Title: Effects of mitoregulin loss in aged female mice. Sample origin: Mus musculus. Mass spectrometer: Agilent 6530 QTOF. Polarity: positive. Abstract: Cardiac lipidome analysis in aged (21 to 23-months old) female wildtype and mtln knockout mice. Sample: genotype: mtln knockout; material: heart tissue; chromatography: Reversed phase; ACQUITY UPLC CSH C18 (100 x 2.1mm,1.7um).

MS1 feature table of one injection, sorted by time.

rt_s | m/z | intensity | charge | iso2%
822 | 344.228 | 4.5e3 | - | -
822 | 1030.869 | 3.6e3 | 1 | -
822 | 1058.905 | 3.2e3 | 1 | -
822 | 1423.031 | 2.7e3 | 1 | 42
822 | 839.712 | 2.7e3 | 1 | 26
823 | 303.128 | 8.9e3 | 1 | -
823 | 946.848 | 4.0e3 | - | -
823 | 999.808 | 3.2e3 | - | -
823 | 1090.864 | 1.7e3 | 1 | 61
824 | 225.207 | 3.3e3 | 1 | 37
824 | 239.220 | 2.9e3 | - | -
824 | 305.157 | 2.0e3 | - | -
824 | 891.738 | 2.0e4 | 1 | 24
824 | 865.724 | 1.0e4 | - | -
824 | 331.161 | 5.4e3 | 1 | -
824 | 548.502 | 3.0e3 | 1 | -
824 | 478.388 | 2.8e3 | 1 | -
824 | 211.193 | 2.2e3 | - | -
824 | 1059.912 | 2.0e3 | - | -
824 | 1090.876 | 2.0e3 | 1 | 53
825 | 317.145 | 1.2e4 | 1 | -
825 | 261.131 | 5.9e3 | 1 | -
825 | 972.873 | 5.8e3 | 1 | -
825 | 907.725 | 5.6e3 | 1 | 47
826 | 225.210 | 3.4e3 | 1 | 36
826 | 222.112 | 1.7e3 | - | -
826 | 917.764 | 6.3e3 | - | -
826 | 902.800 | 4.5e3 | - | -
826 | 998.851 | 3.2e3 | - | -
827 | 971.746 | 1.4e4 | 1 | 32
827 | 1017.878 | 7.0e3 | - | -
827 | 509.445 | 4.8e3 | 2 | -
828 | 945.732 | 2.5e4 | 1 | 29
828 | 980.860 | 1.1e4 | - | -
829 | 997.753 | 2.5e3 | - | -
831 | 885.863 | 8.6e3 | - | -
831 | 857.829 | 6.4e3 | 1 | 28
831 | 833.797 | 4.5e3 | - | -
831 | 1046.911 | 3.6e3 | 1 | -
831 | 1646.519 | 3.5e3 | 1 | 58
831 | 1642.548 | 2.0e3 | 1 | -
831 | 866.819 | 9.4e3 | 1 | 21
831 | 1026.853 | 5.5e3 | 1 | 35
831 | 1639.481 | 2.8e3 | 1 | -
831 | 801.697 | 2.4e3 | 1 | -
831 | 1060.924 | 2.4e3 | 1 | 39
831 | 1641.516 | 2.3e3 | - | -
831 | 871.838 | 1.7e3 | - | -
832 | 827.716 | 1.6e4 | - | -
832 | 1665.494 | 4.9e3 | 1 | 67
832 | 843.686 | 3.9e3 | 1 | 31
833 | 962.823 | 1.0e4 | 1 | -
833 | 1658.448 | 3.2e3 | 1 | -
833 | 1660.496 | 3.1e3 | - | -
833 | 837.758 | 2.6e3 | 1 | -
833 | 1661.524 | 2.2e3 | 1 | -
834 | 869.704 | 1.2e4 | 1 | 30
834 | 1691.510 | 3.2e3 | 1 | 75
834 | 856.752 | 2.1e3 | - | -
834 | 1684.466 | 8.1e3 | 1 | 73
835 | 369.353 | 5.2e3 | 1 | -
835 | 1679.511 | 2.8e3 | 1 | 74
837 | 916.829 | 7.3e3 | 1 | -
837 | 1042.813 | 2.9e3 | 1 | 42
838 | 857.770 | 3.2e3 | 1 | -
838 | 666.622 | 2.6e3 | - | -
838 | 300.145 | 1.8e3 | - | -
839 | 883.781 | 4.6e3 | 1 | -
839 | 601.522 | 2.1e3 | - | -
840 | 941.832 | 6.4e3 | - | -
841 | 974.882 | 8.9e3 | - | -
841 | 1068.831 | 3.7e3 | 1 | 48
841 | 194.118 | 2.8e3 | - | -
843 | 1000.877 | 1.8e3 | - | -
843 | 909.807 | 5.9e3 | 1 | -
843 | 935.853 | 2.0e3 | - | -
844 | 938.820 | 1.3e4 | 1 | -
844 | 990.739 | 2.2e3 | - | -
845 | 913.809 | 6.4e3 | 1 | -
845 | 856.777 | 3.0e3 | - | -
846 | 949.782 | 3.3e3 | - | -
847 | 810.757 | 5.9e3 | 1 | -
848 | 994.884 | 2.5e4 | 1 | -
848 | 1008.898 | 2.0e4 | 1 | -
848 | 945.739 | 5.1e3 | 1 | -
848 | 921.856 | 4.5e3 | - | -
848 | 344.229 | 4.4e3 | - | -
848 | 1046.914 | 3.7e3 | 1 | -
848 | 1060.927 | 2.6e3 | 1 | -
848 | 1092.898 | 1.9e3 | 1 | -
848 | 1006.882 | 6.0e3 | 1 | -
848 | 981.819 | 4.2e3 | - | -
848 | 1032.898 | 3.7e3 | 1 | -
848 | 992.867 | 2.1e3 | 1 | -
849 | 971.751 | 2.3e4 | 1 | 46
849 | 881.773 | 6.6e3 | - | -
849 | 948.876 | 4.0e3 | - | -
849 | 841.730 | 3.1e3 | 1 | 23
850 | 933.854 | 1.7e4 | - | -
850 | 1016.022 | 2.8e3 | 1 | 32
851 | 1002.853 | 9.3e3 | 1 | -
851 | 388.256 | 2.1e3 | - | -
851 | 867.744 | 1.2e4 | 1 | 22
851 | 911.746 | 3.8e3 | - | -
851 | 883.734 | 3.3e3 | - | -
851 | 1003.002 | 1.9e3 | - | -
852 | 391.285 | 2.8e3 | - | -
853 | 305.157 | 2.5e3 | - | -
853 | 998.908 | 2.0e4 | - | -
853 | 225.209 | 5.2e3 | 1 | -
853 | 1000.917 | 4.4e3 | - | -
853 | 858.791 | 4.3e3 | 1 | -
853 | 885.801 | 2.8e3 | - | -
854 | 1055.902 | 2.4e4 | 1 | 30
854 | 919.779 | 2.2e4 | 1 | -
854 | 936.763 | 4.6e3 | 1 | -
854 | 211.193 | 3.1e3 | - | -
854 | 1160.025 | 1.9e3 | - | -
855 | 1143.007 | 2.0e4 | 1 | 33
855 | 1157.022 | 1.7e4 | 1 | 37
855 | 317.145 | 1.6e4 | 1 | -
855 | 303.129 | 1.2e4 | 1 | -
855 | 647.462 | 6.4e3 | 1 | 14
855 | 239.224 | 4.2e3 | 1 | 40
855 | 548.504 | 4.0e3 | 1 | -
855 | 1077.883 | 2.1e3 | 1 | 33
856 | 983.824 | 7.4e3 | - | -
856 | 261.131 | 6.9e3 | 1 | -
856 | 1048.928 | 4.9e3 | 1 | 35
856 | 1028.868 | 3.8e3 | 1 | 41
856 | 1062.944 | 3.6e3 | 1 | 36
856 | 999.778 | 2.7e3 | 1 | -
856 | 492.406 | 2.2e3 | 1 | -
856 | 1023.915 | 1.6e4 | 1 | 17
856 | 1037.930 | 1.2e4 | 1 | 12
856 | 331.161 | 8.2e3 | 1 | -
856 | 974.766 | 6.3e3 | 1 | -
856 | 913.770 | 5.4e3 | - | -
856 | 887.754 | 3.1e3 | - | -
856 | 227.206 | 1.8e3 | - | -
857 | 940.833 | 1.8e4 | 1 | -
857 | 947.750 | 1.2e4 | - | -
857 | 478.390 | 2.9e3 | - | -
858 | 990.853 | 2.0e3 | 1 | -
858 | 845.699 | 1.9e3 | - | -
858 | 886.835 | 1.7e3 | - | -
858 | 871.711 | 8.1e3 | - | -
858 | 1004.867 | 7.4e3 | 1 | -
859 | 883.783 | 1.9e4 | - | -
859 | 872.739 | 5.7e3 | - | -
860 | 897.733 | 1.6e4 | - | -
860 | 964.840 | 1.3e4 | 1 | -
860 | 1688.488 | 7.0e3 | 1 | 60
861 | 917.820 | 5.9e3 | - | -
861 | 1006.862 | 2.6e3 | - | -
861 | 1658.509 | 1.8e3 | 1 | -
861 | 839.756 | 1.7e3 | - | -
861 | 1683.519 | 7.2e3 | 1 | 79
861 | 577.515 | 3.8e3 | 1 | -
861 | 356.351 | 2.7e3 | 1 | -
861 | 358.367 | 2.2e3 | - | -
862 | 603.534 | 2.9e3 | 1 | -
862 | 1044.815 | 2.3e3 | 1 | -
863 | 186.058 | 1.7e4 | 1 | 8
863 | 1070.834 | 2.3e3 | - | -
864 | 976.885 | 6.3e3 | - | -
864 | 300.141 | 1.8e3 | - | -
866 | 911.831 | 1.1e4 | - | -
866 | 217.105 | 5.4e3 | - | -
866 | 676.687 | 8.0e3 | 1 | -
866 | 1026.987 | 5.7e3 | - | -
866 | 371.361 | 3.5e3 | - | -
867 | 858.800 | 9.3e3 | 1 | -
867 | 922.010 | 5.5e3 | - | -
867 | 1336.342 | 1.8e3 | - | -
868 | 1024.933 | 1.2e4 | - | -
868 | 966.856 | 7.3e3 | 1 | -
868 | 914.825 | 6.4e3 | - | -
868 | 950.820 | 5.5e3 | 1 | -
868 | 1338.290 | 4.0e3 | 1 | 44
868 | 1143.014 | 3.4e3 | - | -
868 | 1011.917 | 3.3e3 | - | -
868 | 889.798 | 2.0e3 | - | -
868 | 940.840 | 1.2e4 | 1 | -
868 | 1055.909 | 4.4e3 | 1 | 41
868 | 1157.030 | 3.5e3 | 1 | 37
869 | 957.848 | 1.0e4 | - | -
869 | 1022.919 | 7.5e3 | 1 | -
869 | 1048.932 | 3.9e3 | 1 | -
869 | 1062.945 | 3.3e3 | 1 | -
869 | 808.781 | 2.6e3 | 1 | -
870 | 900.806 | 2.5e4 | 1 | -
870 | 838.791 | 1.6e4 | 1 | -
870 | 1004.877 | 1.5e4 | 1 | -
870 | 1036.931 | 6.3e3 | 1 | -
870 | 305.157 | 2.0e3 | - | -
870 | 895.780 | 2.1e4 | 1 | -
870 | 874.791 | 1.7e4 | 1 | -
870 | 834.794 | 1.3e4 | 1 | 23
870 | 869.763 | 7.8e3 | 1 | -
